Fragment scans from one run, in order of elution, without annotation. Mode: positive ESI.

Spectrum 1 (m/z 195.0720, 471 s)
72.938:139, 77.038:516, 77.043:149, 93.028:42, 93.035:193, 93.071:111, 95.049:999, 95.057:330, 96.056:61, 107.052:45, 113.969:67, 114.066:91, 121.023:184, 121.029:794, 122.033:89, 125.968:41, 149.055:57, 149.067:47, 167.070:55

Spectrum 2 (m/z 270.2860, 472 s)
79.057:147, 91.058:252, 104.109:567, 144.177:999, 151.112:140, 192.997:147, 210.117:154, 211.054:140, 211.151:168, 228.130:133, 242.115:126, 265.324:168

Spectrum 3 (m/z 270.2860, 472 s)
84.958:420, 93.077:668, 99.047:363, 105.067:344, 108.089:783, 142.082:458, 144.168:999, 144.178:706, 144.187:496, 160.928:688, 165.029:382, 180.083:744, 201.091:554, 204.147:382, 236.804:535, 252.160:516

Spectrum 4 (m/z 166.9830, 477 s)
69.000:103, 77.039:58, 81.074:76, 84.961:999, 125.092:72, 140.062:49

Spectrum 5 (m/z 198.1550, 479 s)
69.033:67, 72.044:52, 81.074:100, 86.062:999, 87.063:45, 91.059:72, 95.087:76, 115.976:48, 116.979:213, 125.059:52, 128.104:45, 141.070:45, 153.059:52, 181.103:43

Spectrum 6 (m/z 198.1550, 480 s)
56.965:42, 68.051:40, 69.033:102, 69.037:128, 72.990:52, 80.057:69, 86.060:999, 86.066:465, 115.962:80, 116.973:199, 128.110:52, 138.965:42, 182.102:48

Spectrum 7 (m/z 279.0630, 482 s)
201.047:999, 202.054:111

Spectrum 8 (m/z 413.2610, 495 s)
95.083:428, 115.981:387, 135.082:367, 164.018:489, 196.120:367, 214.115:408, 217.117:367, 219.077:612, 225.048:570, 267.127:408, 267.171:408, 278.883:367, 299.161:570, 309.168:428, 316.037:999, 353.114:550, 368.304:387

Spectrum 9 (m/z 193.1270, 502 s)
68.021:70, 69.987:87, 79.044:56, 83.060:81, 91.050:70, 91.055:186, 95.014:67, 105.065:78, 107.050:310, 107.084:59, 111.067:62, 117.110:81, 119.085:56, 133.090:53, 134.101:62, 135.044:999, 135.089:59, 136.055:64, 147.120:81, 149.114:56, 152.146:56, 154.977:78, 173.082:56

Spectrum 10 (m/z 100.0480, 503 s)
58.027:156, 58.034:360, 69.034:122, 82.067:999, 98.066:129

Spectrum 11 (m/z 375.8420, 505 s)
81.073:67, 186.061:55, 187.147:64, 209.126:64, 238.096:70, 261.130:64, 295.167:222, 303.192:55, 307.135:73, 317.159:70, 334.853:58, 335.160:999, 335.171:649, 336.165:289, 341.022:61

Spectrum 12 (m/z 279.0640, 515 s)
201.047:999, 202.051:102

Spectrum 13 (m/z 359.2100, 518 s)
199.938:658, 217.035:409, 225.887:795, 233.086:885, 237.020:635, 237.044:522, 249.163:999, 258.864:500, 278.173:454, 318.047:658, 319.177:522, 319.220:477

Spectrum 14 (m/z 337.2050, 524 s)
121.064:141, 122.067:105, 149.056:180, 163.072:132, 164.117:234, 165.089:96, 179.071:126, 191.102:192, 205.117:110, 205.126:109, 207.025:108, 207.133:183, 219.133:93, 221.115:129, 221.128:186, 221.155:249, 235.131:999, 249.148:123, 250.155:168, 255.990:195, 263.166:598, 264.165:153, 277.180:639, 277.190:166, 291.196:465, 297.124:117, 319.226:114, 319.242:174

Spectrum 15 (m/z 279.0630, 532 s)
201.047:999, 202.054:121

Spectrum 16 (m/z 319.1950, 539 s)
151.156:308, 158.996:211, 164.876:119, 168.036:108, 192.889:108, 201.044:141, 221.095:108, 237.117:400, 261.203:162, 274.243:103, 279.095:999, 301.234:135, 319.196:103

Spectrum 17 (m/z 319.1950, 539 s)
107.080:448, 109.981:408, 134.992:632, 188.046:469, 188.148:428, 189.112:367, 192.139:387, 195.089:387, 201.054:999, 204.160:367, 219.182:367, 222.018:489, 239.058:489, 239.096:367, 278.208:591, 278.245:693, 279.098:489, 313.172:367, 315.175:469

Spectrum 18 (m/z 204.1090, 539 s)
162.085:58, 174.087:172, 174.099:54, 188.106:629, 188.114:252, 189.114:999, 190.114:60

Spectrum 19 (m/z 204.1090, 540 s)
91.058:49, 117.080:47, 120.084:46, 121.072:82, 123.016:46, 123.030:40, 158.091:50, 167.040:92, 174.091:280, 188.111:999, 189.115:762, 190.114:69

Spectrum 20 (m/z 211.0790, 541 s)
80.973:228, 80.979:116, 88.954:137, 98.984:999, 197.098:41, 204.049:49

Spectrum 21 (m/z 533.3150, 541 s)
98.984:999, 155.045:456, 155.054:227, 211.111:304, 211.126:60, 267.165:78, 267.174:218

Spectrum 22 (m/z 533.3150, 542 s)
98.985:999, 155.047:671, 211.111:398, 211.120:128, 267.174:195

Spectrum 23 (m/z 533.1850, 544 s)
98.986:535, 220.870:418, 251.153:511, 274.929:999, 410.704:674, 447.203:511, 451.135:604, 462.222:418

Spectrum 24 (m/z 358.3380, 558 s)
70.062:136, 88.079:287, 106.087:153, 106.093:148, 107.970:160, 121.103:106, 152.076:124, 157.039:106, 182.927:106, 225.113:106, 226.089:160, 263.008:112, 277.204:124, 296.203:260, 296.323:106, 301.179:118, 314.327:213, 317.214:136, 340.278:118, 340.355:999, 341.367:567, 358.339:142

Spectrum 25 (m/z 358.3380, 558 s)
70.063:69, 81.077:49, 88.080:131, 102.096:167, 106.085:240, 106.091:133, 137.102:54, 169.098:56, 243.041:95, 253.772:59, 259.134:56, 271.946:51, 297.336:74, 300.174:51, 314.313:51, 314.350:85, 318.215:54, 340.359:999, 341.354:49, 341.371:92

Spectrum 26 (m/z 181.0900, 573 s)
57.937:137, 96.074:44, 96.964:69, 96.973:71, 98.962:999, 98.970:418, 99.959:54, 117.075:44, 139.986:49

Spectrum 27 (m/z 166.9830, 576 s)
67.057:50, 84.962:999, 84.967:273, 125.089:127, 126.054:95, 127.055:45, 139.007:45, 141.070:55

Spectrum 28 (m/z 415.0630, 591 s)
142.976:312, 167.035:437, 179.067:406, 273.141:281, 322.056:422, 326.177:281, 334.856:999, 398.195:359

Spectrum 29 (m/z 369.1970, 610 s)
107.084:61, 111.014:103, 122.039:61, 128.980:67, 151.033:73, 167.064:67, 174.978:76, 175.960:61, 182.932:176, 202.068:73, 203.169:64, 205.801:64, 206.987:91, 215.033:170, 233.039:61, 238.962:70, 251.056:79, 264.947:91, 269.871:97, 269.888:67, 282.877:76, 285.270:61, 294.105:61, 301.070:61, 309.160:79, 327.077:999, 327.094:136, 328.083:145

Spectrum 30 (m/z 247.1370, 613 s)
91.059:177, 98.094:60, 107.090:60, 120.078:57, 121.100:69, 123.082:54, 124.089:999, 124.993:71, 125.093:51, 135.125:160, 148.078:57, 148.090:197, 165.020:80, 173.095:51, 190.997:57, 218.097:51, 233.139:77

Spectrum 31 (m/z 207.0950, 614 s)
84.960:999, 124.089:101, 124.964:43, 148.088:104, 148.099:41

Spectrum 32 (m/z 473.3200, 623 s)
62.984:703, 117.955:888, 242.848:925, 347.147:740, 410.329:777, 412.015:666, 427.052:999

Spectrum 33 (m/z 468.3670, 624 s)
80.949:77, 89.058:225, 89.065:45, 133.090:999, 177.109:133, 180.864:130, 217.893:51, 228.983:87, 268.166:87, 283.170:179, 322.837:100, 328.812:79, 341.374:54, 359.190:46, 381.256:46, 385.859:51, 394.267:51, 413.223:51, 451.021:46

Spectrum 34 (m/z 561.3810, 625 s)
285.101:70, 295.177:64, 331.886:43, 360.064:49, 406.946:37, 473.115:49, 474.743:47, 521.437:54, 561.388:999

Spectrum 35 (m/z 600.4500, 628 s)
80.949:92, 89.061:295, 89.067:96, 131.070:111, 133.087:999, 177.118:278, 178.116:62, 239.144:55, 284.844:59, 301.095:59, 301.265:55, 327.205:74, 373.841:68, 405.198:59, 415.249:263, 415.262:240, 415.283:268, 416.248:65, 424.674:62, 426.773:92, 430.236:55, 465.063:74, 468.789:68, 559.378:182, 583.378:105

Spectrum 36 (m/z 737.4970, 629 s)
347.972:107, 391.957:35, 403.273:41, 595.122:39, 596.996:50, 604.206:35, 625.181:58, 636.766:43, 737.500:999

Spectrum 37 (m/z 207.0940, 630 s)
83.064:153, 84.960:999, 84.965:292, 97.956:56, 98.961:230, 124.087:172, 124.095:87, 124.961:48, 124.971:57, 148.088:226, 148.095:69, 149.094:50, 149.102:44

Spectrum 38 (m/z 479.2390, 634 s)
141.041:56, 145.101:42, 156.054:999, 157.066:127, 183.084:108, 184.088:127, 205.031:383, 206.041:42, 207.035:59, 215.030:101, 217.043:42, 224.153:52, 225.115:59, 255.008:61, 271.152:63, 307.103:52, 317.153:134, 318.159:858, 318.174:625, 319.163:136, 319.188:129, 329.982:47, 356.997:68, 367.112:68, 367.136:198, 367.151:408, 368.139:141, 419.280:47

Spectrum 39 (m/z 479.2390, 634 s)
156.054:872, 157.054:47, 157.064:151, 160.104:78, 183.082:193, 184.092:259, 189.123:47, 205.035:163, 206.032:54, 206.040:90, 217.156:57, 219.030:47, 254.014:80, 260.929:71, 300.154:78, 317.160:501, 318.158:755, 318.172:398, 318.250:49, 319.175:353, 366.129:87, 367.139:999, 368.142:146, 379.798:61, 391.159:52, 396.973:49, 398.136:97, 438.269:94

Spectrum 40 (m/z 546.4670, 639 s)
91.983:231, 160.022:165, 227.023:207, 245.076:149, 323.293:322, 331.195:223, 418.007:157, 423.146:264, 440.899:165, 440.982:182, 442.681:157, 464.971:149, 505.131:207, 507.235:264, 528.480:999, 528.506:611, 529.390:149

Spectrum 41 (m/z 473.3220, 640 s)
80.949:599, 123.938:624, 284.891:599, 296.908:450, 318.146:699, 331.153:999, 351.938:524, 432.243:524

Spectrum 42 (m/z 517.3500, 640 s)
126.898:642, 156.046:750, 184.887:642, 283.854:678, 323.791:857, 395.196:892, 396.878:785, 454.114:999, 477.059:750

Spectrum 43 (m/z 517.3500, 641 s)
179.183:675, 244.123:486, 280.807:540, 301.070:999, 301.851:567, 313.068:648, 381.185:675

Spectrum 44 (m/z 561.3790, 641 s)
82.952:322, 233.913:305, 250.906:474, 300.908:423, 305.325:508, 369.853:339, 400.905:999, 438.754:305, 439.779:356, 443.898:559, 459.287:322, 476.197:525

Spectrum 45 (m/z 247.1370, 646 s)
79.059:50, 81.069:43, 91.045:45, 93.067:43, 100.078:45, 103.047:50, 107.061:50, 124.088:999, 125.097:191, 132.083:43, 147.083:43, 148.091:206, 165.112:55

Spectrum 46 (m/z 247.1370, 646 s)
67.055:58, 107.059:114, 108.069:50, 116.929:56, 124.085:797, 124.093:999, 125.086:114, 138.059:69, 143.007:100, 148.083:217, 148.090:88, 149.133:58, 230.186:72, 232.104:75

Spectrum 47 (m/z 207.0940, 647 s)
83.063:211, 84.961:999, 98.961:193, 124.086:99, 124.974:90, 148.088:302, 148.101:40, 165.112:96

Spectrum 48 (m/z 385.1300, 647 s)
62.975:605, 96.922:545, 121.066:999, 183.044:636, 194.061:605, 250.101:545, 265.140:636, 286.159:605, 321.217:727, 327.038:545, 340.220:575

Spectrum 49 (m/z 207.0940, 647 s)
66.032:43, 83.063:243, 84.961:999, 91.054:64, 97.050:47, 97.950:45, 97.957:126, 98.962:77, 103.056:43, 124.962:45, 124.975:79, 131.059:100, 133.101:45, 138.055:47, 148.087:260, 149.070:47, 165.116:88, 192.097:41, 193.086:43

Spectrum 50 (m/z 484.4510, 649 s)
148.078:80, 161.018:77, 164.924:53, 178.009:59, 229.234:59, 255.232:652, 256.230:146, 256.260:999, 256.269:313, 257.271:116, 257.285:68, 275.285:71, 283.189:65, 327.057:71, 357.177:77, 375.794:59, 385.188:113, 411.287:68, 441.699:53

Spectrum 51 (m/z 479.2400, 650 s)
156.052:667, 156.063:723, 157.061:215, 157.068:110, 158.068:136, 177.091:41, 184.895:41, 185.113:91, 205.025:93, 206.039:203, 280.837:45, 302.082:41, 317.143:50, 317.155:209, 317.174:128, 318.162:999, 318.179:434, 319.173:132, 319.184:44, 366.131:162, 367.139:549, 367.154:199, 368.139:174, 379.808:43, 417.273:45, 433.357:51, 470.179:51

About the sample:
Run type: blank
Project: CoverCrop RootExudates LCMS/MS DDA
Accession: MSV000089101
